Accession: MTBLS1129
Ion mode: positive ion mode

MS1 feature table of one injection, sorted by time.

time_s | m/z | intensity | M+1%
182 | 617.589 | 6.5e3 | -
182 | 783.857 | 6.3e3 | 42
182 | 608.384 | 2.4e4 | 26
182 | 613.337 | 1.4e4 | -
183 | 255.945 | 1.3e4 | -
183 | 478.295 | 7.6e3 | 50
183 | 272.936 | 7.0e3 | -
183 | 646.844 | 1.1e4 | 74
184 | 520.271 | 3.2e4 | 74
184 | 779.890 | 7.3e3 | -
184 | 540.039 | 6.6e3 | -
184 | 515.419 | 5.9e4 | 29
185 | 502.774 | 2.4e4 | 59
185 | 481.234 | 8.3e3 | 85
185 | 484.246 | 9.5e3 | 46
185 | 251.023 | 6.7e3 | -
185 | 556.989 | 4.1e4 | 90
185 | 260.185 | 2.7e4 | -
185 | 491.257 | 9.8e3 | 100
185 | 427.483 | 9.4e3 | 42
185 | 569.971 | 8.7e3 | 56
185 | 569.644 | 8.5e3 | -
185 | 834.978 | 8.1e3 | 87
185 | 652.410 | 1.6e4 | 29
185 | 657.363 | 1.1e4 | -
185 | 427.735 | 7.6e3 | -
186 | 539.298 | 2.9e4 | 85
186 | 255.942 | 1.1e4 | -
186 | 808.435 | 7.5e3 | 97
186 | 787.420 | 6.3e3 | 26
187 | 497.212 | 3.0e4 | 78
187 | 243.206 | 1.6e4 | -
187 | 509.860 | 7.3e3 | 69
187 | 484.564 | 7.3e3 | 88
187 | 745.312 | 7.3e3 | 84
187 | 552.307 | 1.1e4 | 68
187 | 272.933 | 7.3e3 | -
187 | 470.761 | 6.1e4 | 55
187 | 451.217 | 2.6e4 | 21
187 | 422.550 | 1.9e4 | 61
187 | 633.320 | 1.2e4 | 58
187 | 326.827 | 8.0e3 | 56
187 | 614.346 | 7.4e3 | -
187 | 489.733 | 7.1e3 | 59
187 | 513.811 | 6.7e3 | 56
187 | 435.200 | 6.6e3 | -
187 | 506.265 | 6.5e3 | 63
188 | 367.108 | 2.1e4 | 18
188 | 255.945 | 1.3e4 | -
188 | 696.436 | 1.2e4 | 28
188 | 701.396 | 8.4e3 | -
189 | 273.166 | 1.5e4 | 13
189 | 272.936 | 6.9e3 | -
189 | 229.139 | 1.2e4 | -
189 | 713.422 | 8.6e3 | 40
189 | 724.349 | 8.4e3 | 75
189 | 260.185 | 2.2e4 | -
189 | 217.107 | 7.3e3 | -
190 | 239.088 | 2.3e4 | 12
190 | 572.833 | 1.5e4 | 58
190 | 358.712 | 2.3e4 | 34
190 | 716.421 | 7.0e3 | -
190 | 204.104 | 6.8e3 | -
191 | 241.105 | 1.3e4 | -
191 | 740.462 | 8.9e3 | -
192 | 930.380 | 1.2e4 | 112
192 | 799.186 | 7.1e3 | -
192 | 930.211 | 6.2e3 | 213
193 | 430.244 | 4.2e4 | 23
194 | 646.575 | 1.5e4 | -
194 | 646.326 | 1.1e4 | 103
194 | 784.486 | 6.9e3 | -
194 | 431.708 | 1.1e4 | 51
195 | 645.596 | 7.7e3 | 43
195 | 645.345 | 7.3e3 | 82
195 | 232.169 | 1.0e4 | -
195 | 174.127 | 8.4e3 | -
196 | 622.348 | 3.3e4 | 60
196 | 633.338 | 1.3e4 | 75
196 | 641.323 | 1.2e4 | 66
196 | 695.962 | 9.8e3 | -
196 | 695.761 | 9.3e3 | -
196 | 696.159 | 6.2e3 | -
196 | 427.883 | 1.4e4 | 91
196 | 203.063 | 1.0e4 | -
196 | 259.199 | 1.9e4 | -
196 | 272.936 | 7.7e3 | -
198 | 299.110 | 3.5e4 | 13
198 | 406.654 | 5.0e4 | 36
198 | 535.209 | 1.8e4 | -
198 | 425.626 | 1.2e4 | 40
198 | 774.349 | 1.2e4 | 32
198 | 643.255 | 7.4e3 | -
198 | 796.329 | 7.0e3 | -
198 | 398.663 | 6.6e3 | 61
199 | 445.291 | 8.2e3 | 46
199 | 285.131 | 1.3e4 | -
199 | 725.013 | 9.3e3 | -
199 | 869.811 | 8.4e3 | -
199 | 869.611 | 8.0e3 | -
199 | 870.212 | 6.6e3 | -
200 | 705.144 | 5.2e4 | -
200 | 705.310 | 4.4e4 | -
200 | 846.165 | 3.5e4 | -
200 | 185.114 | 2.3e4 | -
200 | 939.849 | 2.1e4 | -
200 | 939.737 | 1.6e4 | 111
200 | 779.521 | 1.1e4 | -
200 | 714.730 | 1.1e4 | -
200 | 766.778 | 1.0e4 | -
200 | 779.702 | 8.7e3 | -
200 | 870.017 | 8.1e3 | -
200 | 724.845 | 7.5e3 | 102
200 | 712.370 | 6.5e3 | -
200 | 846.069 | 4.0e4 | -
200 | 846.266 | 2.6e4 | -
200 | 650.978 | 2.5e4 | -
200 | 939.959 | 2.2e4 | -
200 | 940.184 | 1.5e4 | -
200 | 769.613 | 1.4e4 | -
200 | 846.467 | 1.2e4 | -
200 | 940.295 | 8.8e3 | -
200 | 772.692 | 7.4e3 | -
200 | 849.967 | 7.2e3 | -
200 | 905.918 | 7.0e3 | -
200 | 906.098 | 6.7e3 | -
200 | 846.272 | 2.3e4 | -
200 | 769.696 | 9.0e3 | -
201 | 858.410 | 3.8e4 | -
201 | 858.613 | 3.2e4 | -
201 | 858.207 | 3.2e4 | 19
201 | 715.344 | 2.9e4 | 87
201 | 715.841 | 1.9e4 | -
201 | 859.012 | 1.4e4 | -
201 | 858.004 | 1.3e4 | -
201 | 865.998 | 1.1e4 | -
201 | 865.802 | 7.3e3 | -
201 | 721.667 | 7.1e3 | 79
201 | 849.764 | 6.9e3 | 63
201 | 715.509 | 3.5e4 | -
201 | 858.806 | 2.4e4 | -
201 | 866.198 | 9.9e3 | -
201 | 467.302 | 9.5e3 | 48
201 | 716.174 | 7.5e3 | -
201 | 240.150 | 2.1e4 | 17
201 | 895.618 | 9.9e3 | -
201 | 746.517 | 9.8e3 | 68
201 | 746.683 | 9.5e3 | -
201 | 895.823 | 9.1e3 | -
201 | 279.092 | 9.0e3 | -
201 | 746.353 | 8.9e3 | 115
201 | 896.020 | 6.9e3 | -
201 | 832.793 | 6.2e3 | -
202 | 942.391 | 3.4e4 | 81
202 | 641.249 | 1.8e4 | 97
202 | 481.190 | 8.6e3 | 71
202 | 628.597 | 8.4e3 | 85
203 | 481.440 | 7.7e3 | 38
203 | 489.314 | 1.2e4 | 45
203 | 830.354 | 1.1e4 | -
203 | 755.150 | 7.4e3 | -
204 | 922.616 | 8.0e3 | -
204 | 272.936 | 7.4e3 | -
204 | 922.732 | 6.4e3 | -
204 | 427.677 | 1.2e4 | -
204 | 830.663 | 7.0e3 | -
205 | 255.942 | 1.2e4 | -
205 | 760.588 | 6.9e3 | -
205 | 511.327 | 1.2e4 | 57
205 | 922.505 | 1.0e4 | -
205 | 513.805 | 7.2e3 | 44
205 | 922.987 | 6.4e3 | -
205 | 760.581 | 7.2e3 | 42
205 | 387.338 | 6.5e3 | -
206 | 203.063 | 1.4e4 | 12
206 | 805.384 | 9.8e3 | -
206 | 805.183 | 9.0e3 | -
206 | 805.587 | 8.4e3 | -
206 | 805.793 | 6.4e3 | -
206 | 873.942 | 6.8e3 | -
207 | 401.153 | 7.1e3 | -
207 | 533.341 | 1.4e4 | 53
207 | 535.817 | 7.3e3 | 59
207 | 615.700 | 1.8e4 | -
207 | 615.902 | 1.6e4 | -
207 | 616.103 | 9.9e3 | -
207 | 615.499 | 9.1e3 | 29
207 | 769.621 | 8.8e3 | -
207 | 616.299 | 6.2e3 | -
208 | 555.354 | 1.5e4 | 54
208 | 557.830 | 7.5e3 | 56
208 | 724.856 | 6.9e3 | 49
208 | 769.691 | 6.8e3 | -
208 | 869.622 | 6.5e3 | -
209 | 345.127 | 3.3e4 | 18
209 | 367.108 | 3.1e4 | 18
209 | 304.248 | 9.0e3 | -
209 | 720.790 | 7.8e3 | 71
210 | 577.366 | 1.4e4 | 56
210 | 130.065 | 1.3e4 | -
210 | 331.209 | 9.5e3 | 18
211 | 298.043 | 5.1e4 | -
211 | 279.095 | 5.0e4 | 14
211 | 241.980 | 2.9e4 | -
211 | 316.054 | 1.8e4 | -
211 | 198.940 | 1.7e4 | -
211 | 188.919 | 1.4e4 | -
211 | 101.950 | 9.7e3 | -
211 | 273.955 | 7.3e3 | -
211 | 184.002 | 1.3e4 | -
212 | 599.379 | 1.6e4 | 59
212 | 601.858 | 6.8e3 | 63
213 | 193.130 | 8.5e3 | -
213 | 679.357 | 6.6e3 | 37
213 | 621.389 | 1.4e4 | 59
214 | 678.770 | 9.1e3 | -
214 | 678.573 | 8.4e3 | -
214 | 847.962 | 7.7e3 | -
214 | 272.936 | 7.6e3 | -
214 | 486.482 | 6.4e3 | -
214 | 848.211 | 6.3e3 | -
214 | 648.767 | 1.8e4 | 56
214 | 629.791 | 7.5e3 | 28
214 | 178.032 | 5.4e4 | 8
214 | 150.037 | 3.7e4 | -
214 | 359.483 | 3.5e4 | -
214 | 328.100 | 1.4e4 | 19
214 | 643.406 | 1.3e4 | 52
214 | 760.583 | 8.7e3 | -
214 | 209.074 | 8.3e3 | -
214 | 341.131 | 7.1e3 | 24
214 | 151.035 | 7.0e3 | -
214 | 234.112 | 6.2e3 | -
216 | 714.857 | 6.2e4 | 77
216 | 706.874 | 7.2e4 | 73
216 | 714.852 | 6.7e4 | 72
216 | 613.344 | 4.7e4 | 65
216 | 725.844 | 1.7e4 | 68
216 | 733.830 | 1.4e4 | 76
216 | 489.557 | 1.4e4 | 73
216 | 471.580 | 1.2e4 | 27
216 | 717.862 | 1.1e4 | 78
216 | 395.140 | 1.1e4 | -
216 | 665.416 | 1.0e4 | 75
216 | 970.423 | 9.1e3 | 97
216 | 736.834 | 8.7e3 | 44
216 | 472.246 | 6.8e3 | 47
216 | 563.808 | 6.3e3 | -
216 | 998.500 | 7.0e3 | 28
217 | 149.060 | 1.5e4 | -
217 | 687.431 | 1.0e4 | 70
217 | 118.065 | 1.0e4 | -
219 | 703.573 | 1.2e4 | 42
219 | 709.444 | 1.0e4 | 67
219 | 456.185 | 8.7e3 | 51
219 | 478.976 | 8.0e3 | -
219 | 480.625 | 6.9e3 | -
219 | 97.992 | 4.6e4 | -
219 | 272.936 | 7.7e3 | -
219 | 371.264 | 7.7e3 | -
219 | 198.185 | 3.9e4 | 13
219 | 495.302 | 8.3e3 | 49
219 | 731.455 | 8.3e3 | 84
220 | 493.651 | 1.0e4 | 74
221 | 508.328 | 1.2e4 | 76
221 | 509.977 | 8.4e3 | 77
221 | 737.401 | 8.1e3 | -
221 | 753.471 | 7.8e3 | 76
221 | 272.933 | 8.1e3 | -
221 | 884.677 | 7.0e3 | -
221 | 255.945 | 1.4e4 | -
222 | 523.001 | 1.4e4 | 70
222 | 524.651 | 9.7e3 | -
222 | 775.481 | 7.4e3 | 79
223 | 797.493 | 6.4e3 | 81
223 | 537.676 | 1.4e4 | 84
223 | 913.652 | 7.8e3 | -
223 | 903.914 | 6.8e3 | 65
223 | 539.327 | 9.5e3 | 81
223 | 904.167 | 6.7e3 | 59
224 | 595.349 | 7.9e3 | 36
224 | 552.353 | 1.5e4 | 85
224 | 554.007 | 9.3e3 | 78
225 | 337.226 | 1.1e4 | 22
225 | 567.030 | 1.8e4 | 80
225 | 568.679 | 1.2e4 | 92
225 | 326.084 | 1.4e4 | -
226 | 581.702 | 1.6e4 | 87
226 | 583.353 | 1.0e4 | 82
226 | 231.907 | 6.5e3 | -
226 | 761.913 | 5.1e4 | -
226 | 914.091 | 4.3e4 | -
226 | 914.296 | 4.0e4 | -
226 | 761.743 | 3.6e4 | 125
226 | 913.890 | 3.3e4 | 24
226 | 762.251 | 2.9e4 | -
226 | 914.495 | 2.8e4 | -
226 | 914.693 | 1.4e4 | -
226 | 913.691 | 1.3e4 | -
226 | 768.239 | 1.2e4 | -
226 | 768.069 | 9.3e3 | 113
226 | 921.682 | 9.1e3 | -
226 | 272.933 | 8.0e3 | -
226 | 773.162 | 7.7e3 | -
226 | 773.410 | 7.4e3 | -
227 | 761.585 | 2.1e4 | 44
227 | 596.378 | 1.5e4 | 93
227 | 598.030 | 1.0e4 | -
227 | 768.400 | 8.6e3 | -
227 | 768.571 | 6.7e3 | -
227 | 142.976 | 3.2e4 | -
227 | 921.887 | 6.6e3 | -
228 | 385.147 | 2.3e4 | 18
228 | 611.055 | 1.6e4 | 92
228 | 612.706 | 9.4e3 | 93
228 | 505.722 | 8.0e3 | 47
229 | 625.729 | 1.3e4 | 101
229 | 627.380 | 8.1e3 | 93
229 | 156.040 | 9.1e3 | -
230 | 81.520 | 1.4e4 | -
230 | 112.978 | 1.4e4 | -
230 | 640.404 | 1.2e4 | 91
230 | 642.055 | 8.1e3 | 87
230 | 844.249 | 7.1e3 | -
230 | 676.797 | 1.6e4 | 63
230 | 387.137 | 1.4e4 | 22
230 | 657.825 | 9.6e3 | 70
230 | 409.119 | 9.2e3 | -
230 | 655.081 | 1.1e4 | 97
230 | 656.730 | 7.6e3 | 86
230 | 197.173 | 1.2e4 | -
231 | 758.567 | 1.4e4 | -
231 | 508.315 | 6.3e3 | -
231 | 669.757 | 9.7e3 | 105
231 | 507.077 | 7.2e3 | -
231 | 506.827 | 7.1e3 | 56
231 | 519.319 | 8.0e3 | -
232 | 684.430 | 9.8e3 | 96
232 | 517.836 | 8.2e3 | -
232 | 519.068 | 8.1e3 | 54
232 | 130.966 | 2.1e4 | -
232 | 518.085 | 7.5e3 | -
232 | 759.569 | 6.3e3 | -
232 | 528.838 | 9.8e3 | 66
233 | 530.327 | 1.1e4 | -
233 | 529.091 | 9.2e3 | -
233 | 699.108 | 8.4e3 | 107
233 | 530.081 | 7.6e3 | -
233 | 539.846 | 1.2e4 | 58
233 | 540.097 | 1.2e4 | -
233 | 541.335 | 1.1e4 | -
233 | 541.083 | 9.8e3 | 64
233 | 713.784 | 9.5e3 | 91
234 | 784.581 | 8.0e3 | -
234 | 551.103 | 1.4e4 | -
234 | 552.342 | 1.2e4 | -
234 | 552.091 | 1.2e4 | 62
234 | 728.457 | 7.8e3 | 119
234 | 780.547 | 6.4e3 | 42
234 | 550.854 | 1.1e4 | 76
235 | 563.098 | 1.3e4 | 70
235 | 561.858 | 1.2e4 | 89
235 | 808.579 | 6.6e3 | -
235 | 562.110 | 1.6e4 | -
235 | 401.357 | 1.5e4 | -
235 | 563.343 | 1.3e4 | 48
235 | 743.128 | 7.6e3 | 108
235 | 158.961 | 7.5e3 | -
235 | 573.117 | 1.8e4 | -
235 | 574.353 | 1.8e4 | -
235 | 572.863 | 1.6e4 | 70
235 | 574.106 | 1.4e4 | 71
235 | 757.807 | 7.2e3 | 111
236 | 575.598 | 7.8e3 | -
236 | 759.458 | 6.2e3 | 107
236 | 341.133 | 2.8e4 | 19
236 | 585.360 | 1.8e4 | -
236 | 583.870 | 1.6e4 | 86
236 | 760.581 | 3.2e4 | -
236 | 584.123 | 2.0e4 | -
236 | 585.109 | 1.6e4 | 73
236 | 399.769 | 9.3e3 | -
236 | 772.479 | 8.5e3 | -
236 | 586.602 | 8.4e3 | -
236 | 595.128 | 2.6e4 | -
236 | 596.366 | 2.2e4 | -
236 | 594.879 | 2.1e4 | 72
236 | 596.117 | 1.8e4 | 76
236 | 787.157 | 8.9e3 | 92
236 | 595.629 | 7.8e3 | -
236 | 597.359 | 7.3e3 | 62
236 | 590.871 | 6.4e3 | -
237 | 607.120 | 1.5e4 | 100
237 | 801.827 | 8.1e3 | 129
237 | 597.614 | 7.9e3 | -
237 | 415.169 | 6.3e4 | 21
237 | 606.134 | 2.6e4 | -
237 | 607.373 | 2.2e4 | 35
237 | 606.636 | 8.6e3 | -
237 | 607.875 | 7.4e3 | 103
